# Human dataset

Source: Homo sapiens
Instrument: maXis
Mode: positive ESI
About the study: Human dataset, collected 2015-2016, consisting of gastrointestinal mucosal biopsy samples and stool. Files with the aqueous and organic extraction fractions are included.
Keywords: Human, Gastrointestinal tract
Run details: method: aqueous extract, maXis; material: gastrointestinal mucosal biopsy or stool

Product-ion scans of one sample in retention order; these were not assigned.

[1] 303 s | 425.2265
132.088 | 317; 156.016 | 243; 174.068 | 243; 177.111 | 243; 181.040 | 308; 186.993 | 280;
189.044 | 333; 197.156 | 251; 199.092 | 284; 202.955 | 251; 218.094 | 263; 233.075 | 317;
252.829 | 263; 252.863 | 284; 252.936 | 275; 277.097 | 493; 279.098 | 292; 291.023 | 263;
306.878 | 255; 309.008 | 275; 311.195 | 280; 313.204 | 452; 317.955 | 271; 331.213 | 337;
341.172 | 275; 341.239 | 259; 394.207 | 259; 400.694 | 247; 423.230 | 999; 425.225 | 518

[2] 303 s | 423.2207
102.065 | 329; 131.010 | 258; 131.060 | 228; 133.088 | 218; 136.079 | 379; 138.985 | 235;
139.051 | 309; 144.075 | 215; 150.031 | 245; 152.054 | 231; 178.118 | 315; 183.081 | 473;
196.084 | 221; 210.113 | 221; 211.961 | 251; 221.142 | 268; 224.982 | 238; 229.045 | 215;
233.072 | 258; 234.071 | 221; 251.081 | 309; 277.092 | 235; 284.135 | 463; 295.186 | 325;
297.990 | 235; 301.902 | 211; 313.209 | 734; 329.124 | 245; 339.225 | 235; 349.194 | 275;
358.156 | 218; 403.708 | 225; 423.224 | 999

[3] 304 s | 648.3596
120.079 | 27; 129.099 | 21; 133.083 | 48; 136.058 | 25; 166.089 | 48; 177.114 | 23;
186.047 | 17; 188.103 | 22; 221.112 | 17; 222.856 | 21; 239.977 | 19; 294.107 | 17;
321.667 | 18; 331.185 | 28; 342.899 | 18; 343.389 | 16; 383.170 | 19; 414.504 | 20;
455.134 | 17; 459.432 | 20; 465.880 | 17; 471.144 | 20; 476.316 | 16; 479.863 | 17;
481.953 | 18; 513.239 | 18; 539.280 | 18; 592.213 | 16; 622.041 | 22; 645.349 | 41;
645.853 | 64; 646.343 | 28; 646.651 | 16; 648.360 | 999

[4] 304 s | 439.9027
87.009 | 230; 138.032 | 230; 160.039 | 217; 174.066 | 254; 184.019 | 220; 189.048 | 640;
233.070 | 542; 251.082 | 504; 253.012 | 224; 262.060 | 237; 277.096 | 447; 284.138 | 237;
313.195 | 247; 315.156 | 234; 315.868 | 220; 331.805 | 217; 358.209 | 220; 374.206 | 257;
424.228 | 230; 437.232 | 460; 437.894 | 999; 438.231 | 715; 439.903 | 860

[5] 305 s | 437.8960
131.006 | 251; 133.083 | 535; 137.068 | 273; 138.027 | 247; 139.031 | 258; 145.017 | 662;
152.057 | 666; 154.058 | 254; 157.164 | 307; 161.063 | 314; 176.064 | 247; 189.046 | 258;
190.047 | 419; 198.870 | 262; 233.067 | 505; 257.052 | 254; 277.095 | 494; 282.931 | 266;
295.002 | 277; 321.130 | 359; 322.929 | 281; 351.069 | 247; 370.954 | 303; 371.963 | 270;
394.203 | 277; 427.819 | 288; 437.899 | 999

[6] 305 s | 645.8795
126.089 | 362; 133.085 | 796; 144.073 | 999; 164.070 | 335; 166.086 | 472; 175.070 | 351;
177.115 | 615; 183.156 | 456; 186.087 | 599; 188.104 | 395; 196.109 | 340; 222.120 | 373;
235.114 | 373; 261.194 | 340; 265.162 | 555; 354.216 | 335; 370.962 | 346; 379.877 | 395;
396.218 | 368; 400.085 | 384; 400.977 | 401; 404.944 | 362; 420.339 | 340; 425.348 | 351;
440.917 | 340; 448.978 | 379; 480.264 | 423; 527.732 | 423; 548.493 | 362; 583.344 | 357;
595.807 | 346; 620.300 | 417; 622.027 | 423; 624.968 | 340; 644.008 | 873

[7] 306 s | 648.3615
129.102 | 26; 133.089 | 71; 144.075 | 47; 152.057 | 43; 155.096 | 28; 166.090 | 47;
177.109 | 27; 181.083 | 27; 188.103 | 62; 191.081 | 28; 201.099 | 31; 202.082 | 26;
204.953 | 26; 228.961 | 29; 235.112 | 27; 239.096 | 32; 269.088 | 29; 294.185 | 28;
335.185 | 26; 347.220 | 29; 397.041 | 26; 441.105 | 27; 445.871 | 26; 467.410 | 26;
491.922 | 29; 510.205 | 30; 535.487 | 33; 548.567 | 27; 563.977 | 29; 570.233 | 28;
572.745 | 27; 581.207 | 27; 645.250 | 30; 645.343 | 59; 645.852 | 27; 648.360 | 999

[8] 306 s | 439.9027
102.062 | 550; 125.021 | 301; 132.081 | 296; 133.084 | 652; 141.036 | 370; 159.096 | 301;
163.025 | 587; 177.107 | 532; 181.061 | 324; 189.042 | 296; 218.095 | 574; 225.063 | 310;
233.063 | 375; 233.073 | 421; 242.047 | 342; 277.097 | 518; 309.940 | 301; 341.231 | 416;
349.181 | 421; 393.212 | 384; 423.212 | 328; 423.892 | 338; 437.898 | 999; 438.237 | 453;
439.901 | 486

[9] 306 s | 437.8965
111.042 | 220; 124.080 | 336; 135.032 | 232; 146.094 | 391; 160.077 | 211; 174.067 | 220;
193.086 | 211; 196.087 | 333; 210.118 | 250; 221.138 | 241; 233.062 | 333; 236.864 | 205;
240.115 | 211; 241.107 | 217; 266.882 | 199; 302.996 | 223; 318.026 | 205; 318.832 | 205;
344.880 | 214; 381.203 | 205; 393.216 | 281; 419.228 | 272; 423.904 | 199; 427.222 | 232;
437.903 | 999

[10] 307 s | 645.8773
89.060 | 178; 102.064 | 368; 127.089 | 178; 131.072 | 218; 133.086 | 987; 134.087 | 187;
144.075 | 215; 145.080 | 178; 146.090 | 388; 155.096 | 204; 157.084 | 207; 166.095 | 181;
167.087 | 270; 168.099 | 195; 177.112 | 620; 187.104 | 181; 197.107 | 181; 211.104 | 184;
221.137 | 290; 230.152 | 181; 345.702 | 195; 368.066 | 190; 399.870 | 207; 433.941 | 187;
467.324 | 215; 471.853 | 187; 484.210 | 184; 489.726 | 210; 493.411 | 184; 534.281 | 201;
535.013 | 198; 557.309 | 221; 578.250 | 190; 593.080 | 198; 603.194 | 187; 644.008 | 999

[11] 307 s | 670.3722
129.116 | 27; 133.087 | 42; 134.085 | 27; 144.076 | 32; 155.086 | 20; 221.133 | 23;
226.150 | 32; 269.000 | 19; 283.177 | 20; 284.128 | 21; 311.996 | 20; 338.988 | 23;
347.680 | 18; 392.139 | 29; 417.166 | 19; 440.249 | 18; 449.707 | 21; 457.209 | 19;
459.194 | 20; 466.378 | 20; 476.272 | 20; 522.938 | 19; 523.179 | 19; 541.005 | 18;
593.225 | 18; 604.833 | 20; 622.024 | 37; 623.023 | 57; 663.886 | 23; 667.365 | 60;
667.872 | 72; 668.056 | 18; 668.377 | 28; 668.443 | 27; 670.372 | 999

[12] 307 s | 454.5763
101.996 | 191; 111.046 | 341; 127.025 | 185; 140.026 | 201; 145.018 | 210; 155.064 | 193;
177.111 | 231; 178.122 | 228; 202.937 | 183; 204.102 | 183; 207.058 | 666; 207.924 | 185;
233.068 | 193; 234.067 | 298; 277.098 | 215; 284.138 | 207; 326.116 | 183; 335.877 | 191;
340.937 | 185; 365.147 | 252; 393.662 | 193; 437.229 | 185; 452.909 | 999

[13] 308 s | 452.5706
111.046 | 377; 120.075 | 340; 130.055 | 439; 145.025 | 340; 148.039 | 612; 177.108 | 544;
178.138 | 377; 196.083 | 492; 207.051 | 617; 218.102 | 664; 233.068 | 539; 240.108 | 999;
251.079 | 978; 256.025 | 350; 262.122 | 926; 277.095 | 424; 278.092 | 382; 326.141 | 419;
333.914 | 361; 337.170 | 382; 337.210 | 345; 341.240 | 466; 355.656 | 377; 365.152 | 481;
438.213 | 356

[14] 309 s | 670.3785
102.066 | 58; 124.080 | 55; 133.085 | 207; 155.099 | 51; 161.101 | 53; 166.087 | 57;
177.108 | 78; 184.105 | 48; 189.954 | 49; 201.117 | 50; 207.115 | 48; 257.173 | 56;
300.997 | 57; 307.138 | 50; 314.095 | 50; 359.902 | 53; 378.707 | 52; 413.868 | 56;
413.980 | 53; 428.988 | 57; 435.364 | 66; 453.010 | 50; 460.316 | 48; 461.286 | 55;
477.415 | 51; 479.810 | 49; 495.420 | 48; 588.132 | 50; 622.036 | 150; 622.343 | 49;
626.600 | 52; 645.781 | 50; 667.346 | 81; 667.865 | 64; 668.373 | 90; 670.372 | 999

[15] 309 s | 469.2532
138.029 | 137; 138.865 | 130; 177.117 | 260; 183.056 | 145; 188.066 | 136; 189.043 | 203;
195.068 | 141; 233.073 | 230; 234.071 | 161; 277.092 | 230; 307.965 | 136; 309.204 | 152;
328.157 | 128; 362.891 | 128; 405.189 | 132; 409.174 | 130; 419.239 | 134; 453.250 | 132;
465.137 | 139; 467.249 | 701; 469.255 | 999

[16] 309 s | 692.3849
110.069 | 23; 142.090 | 24; 144.074 | 74; 145.058 | 24; 155.083 | 26; 156.078 | 26;
157.098 | 25; 166.092 | 50; 169.094 | 25; 177.111 | 34; 179.087 | 24; 187.069 | 39;
188.100 | 41; 215.146 | 25; 262.141 | 34; 420.110 | 24; 420.845 | 26; 491.715 | 26;
515.894 | 26; 516.287 | 26; 527.507 | 26; 533.417 | 24; 540.047 | 24; 563.651 | 26;
570.999 | 31; 584.830 | 29; 622.026 | 34; 647.365 | 29; 650.503 | 25; 665.918 | 24;
667.362 | 25; 680.791 | 25; 689.384 | 36; 689.895 | 35; 690.410 | 28; 692.385 | 999

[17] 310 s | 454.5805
129.099 | 279; 130.059 | 287; 133.085 | 926; 140.029 | 279; 146.065 | 307; 146.093 | 773;
155.098 | 336; 169.107 | 283; 177.112 | 793; 178.115 | 449; 179.957 | 307; 189.042 | 412;
207.051 | 388; 221.132 | 607; 233.067 | 453; 240.107 | 530; 253.861 | 267; 258.925 | 344;
287.149 | 275; 298.998 | 307; 349.180 | 384; 375.198 | 328; 377.024 | 271; 438.228 | 275;
452.906 | 999

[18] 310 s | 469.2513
102.068 | 154; 145.015 | 460; 161.048 | 195; 161.068 | 246; 166.091 | 160; 183.072 | 205;
207.049 | 240; 233.070 | 413; 237.060 | 210; 240.915 | 154; 249.951 | 151; 262.118 | 171;
274.942 | 162; 275.083 | 192; 277.024 | 158; 330.052 | 151; 391.658 | 158; 411.047 | 158;
419.177 | 151; 437.246 | 216; 439.910 | 184; 453.243 | 164; 467.245 | 651; 469.253 | 999

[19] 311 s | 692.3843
133.085 | 71; 143.083 | 32; 144.079 | 66; 166.085 | 31; 173.129 | 32; 177.108 | 56;
189.067 | 33; 218.057 | 32; 254.915 | 31; 286.134 | 32; 325.106 | 34; 370.039 | 32;
373.950 | 32; 374.998 | 32; 386.171 | 33; 396.019 | 35; 400.869 | 33; 402.241 | 33;
412.880 | 31; 431.225 | 33; 478.473 | 32; 489.405 | 32; 498.543 | 36; 520.433 | 36;
537.414 | 41; 540.130 | 32; 550.041 | 34; 569.306 | 32; 571.717 | 32; 621.653 | 39;
622.009 | 36; 643.088 | 39; 662.855 | 31; 689.372 | 48; 690.357 | 31; 692.384 | 999

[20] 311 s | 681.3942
102.066 | 133; 103.098 | 123; 112.118 | 147; 133.086 | 390; 134.092 | 171; 141.109 | 127;
144.076 | 277; 149.077 | 143; 155.096 | 149; 166.087 | 177; 177.111 | 448; 188.100 | 211;
203.099 | 127; 203.145 | 127; 218.095 | 145; 266.158 | 139; 308.148 | 195; 313.196 | 127;
338.765 | 131; 382.878 | 139; 391.241 | 195; 394.654 | 165; 395.243 | 141; 412.763 | 139;
419.352 | 137; 483.750 | 131; 493.291 | 127; 498.886 | 131; 514.705 | 125; 522.310 | 127;
588.981 | 125; 600.275 | 131; 611.138 | 125; 622.029 | 999; 642.296 | 131; 648.336 | 159

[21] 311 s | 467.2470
102.068 | 542; 133.085 | 530; 138.032 | 307; 144.076 | 999; 152.057 | 376; 166.089 | 821;
169.050 | 477; 177.111 | 526; 179.018 | 287; 196.087 | 291; 207.059 | 453; 243.120 | 311;
277.101 | 692; 289.030 | 283; 305.158 | 275; 321.000 | 336; 348.133 | 291; 365.139 | 283;
439.243 | 303; 453.912 | 324; 467.246 | 780

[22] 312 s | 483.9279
144.083 | 87; 163.026 | 124; 176.067 | 101; 177.108 | 171; 189.040 | 86; 205.018 | 115;
207.053 | 132; 210.120 | 101; 233.068 | 275; 243.974 | 91; 251.082 | 106; 277.091 | 124;
302.148 | 84; 321.124 | 113; 323.218 | 182; 328.160 | 134; 350.185 | 85; 365.143 | 87;
435.069 | 86; 435.195 | 147; 453.205 | 118; 481.923 | 935; 482.255 | 730; 483.926 | 999

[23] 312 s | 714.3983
133.081 | 29; 144.077 | 68; 177.111 | 34; 199.108 | 25; 210.110 | 28; 221.136 | 25;
227.104 | 27; 258.138 | 23; 339.241 | 41; 351.927 | 24; 361.191 | 24; 377.692 | 26;
383.080 | 23; 394.333 | 26; 418.403 | 24; 425.147 | 25; 443.835 | 24; 455.741 | 28;
478.190 | 26; 496.213 | 24; 508.771 | 26; 513.685 | 24; 528.761 | 24; 556.811 | 24;
568.315 | 24; 569.544 | 23; 582.287 | 23; 602.686 | 25; 608.057 | 31; 632.378 | 23;
636.975 | 26; 655.910 | 23; 660.301 | 24; 711.391 | 25; 712.384 | 33; 714.396 | 999

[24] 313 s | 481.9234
104.050 | 165; 122.072 | 156; 133.085 | 226; 143.124 | 142; 144.074 | 316; 152.061 | 221;
160.044 | 178; 161.044 | 183; 177.113 | 307; 189.041 | 167; 233.068 | 355; 251.080 | 217;
277.093 | 393; 319.889 | 144; 321.123 | 170; 409.171 | 145; 481.918 | 999

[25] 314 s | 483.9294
102.068 | 118; 111.042 | 113; 124.082 | 130; 129.101 | 113; 133.086 | 304; 144.072 | 144;
146.091 | 200; 155.075 | 195; 166.091 | 115; 177.113 | 466; 186.090 | 121; 189.045 | 173;
218.101 | 160; 233.069 | 226; 251.072 | 127; 262.115 | 218; 277.091 | 246; 296.193 | 125;
321.115 | 118; 376.216 | 118; 410.998 | 147; 439.151 | 125; 453.247 | 113; 481.252 | 209;
481.917 | 664; 482.257 | 369; 483.929 | 999

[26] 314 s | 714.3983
124.085 | 66; 129.104 | 89; 133.062 | 47; 133.085 | 163; 141.103 | 45; 144.076 | 69;
159.111 | 45; 166.090 | 86; 174.057 | 49; 177.108 | 83; 178.122 | 50; 187.104 | 70;
199.128 | 52; 201.120 | 50; 206.125 | 44; 210.123 | 54; 216.136 | 47; 240.054 | 51;
265.163 | 50; 284.175 | 47; 325.889 | 47; 337.195 | 44; 560.078 | 60; 572.731 | 47;
582.320 | 84; 592.300 | 45; 597.932 | 54; 622.032 | 61; 641.030 | 47; 657.343 | 53;
657.935 | 52; 676.063 | 46; 697.836 | 50; 712.374 | 53; 712.868 | 43; 714.398 | 999

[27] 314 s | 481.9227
102.066 | 200; 124.082 | 217; 133.087 | 521; 144.075 | 419; 146.093 | 130; 149.048 | 126;
163.022 | 157; 166.089 | 157; 174.077 | 220; 175.078 | 130; 177.110 | 414; 189.047 | 172;
207.052 | 143; 218.108 | 121; 233.065 | 155; 302.878 | 132; 305.161 | 147; 321.121 | 281;
331.932 | 123; 393.221 | 157; 395.718 | 155; 437.232 | 197; 467.253 | 275; 481.919 | 999

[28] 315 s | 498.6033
120.078 | 92; 133.084 | 120; 144.077 | 127; 145.018 | 139; 166.090 | 203; 177.112 | 173;
181.082 | 94; 182.055 | 148; 207.054 | 166; 209.010 | 91; 218.100 | 96; 233.072 | 299;
251.081 | 124; 259.082 | 91; 277.095 | 139; 284.134 | 134; 307.946 | 95; 336.096 | 92;
338.384 | 94; 407.070 | 105; 476.816 | 96; 479.245 | 107; 482.276 | 93; 496.597 | 885;
496.932 | 569; 498.603 | 999

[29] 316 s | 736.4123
110.073 | 63; 129.101 | 88; 133.083 | 122; 177.114 | 48; 181.150 | 39; 188.103 | 63;
225.150 | 37; 269.174 | 42; 274.153 | 37; 331.167 | 40; 354.981 | 38; 362.145 | 51;
377.708 | 41; 386.207 | 39; 393.852 | 40; 402.924 | 40; 455.134 | 39; 463.417 | 37;
469.202 | 39; 477.655 | 37; 495.199 | 38; 497.793 | 39; 501.886 | 41; 502.752 | 37;
543.252 | 40; 546.914 | 44; 561.164 | 39; 613.345 | 37; 644.011 | 46; 658.371 | 37;
711.981 | 42; 723.177 | 52; 730.393 | 40; 733.412 | 64; 734.419 | 47; 736.415 | 999

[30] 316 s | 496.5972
124.081 | 170; 131.074 | 241; 133.086 | 423; 137.071 | 174; 144.076 | 408; 145.018 | 219;
152.058 | 256; 174.073 | 253; 177.113 | 445; 221.138 | 438; 233.066 | 370; 240.118 | 243;
262.129 | 251; 277.099 | 449; 383.206 | 232; 467.234 | 159; 494.836 | 163; 496.599 | 999
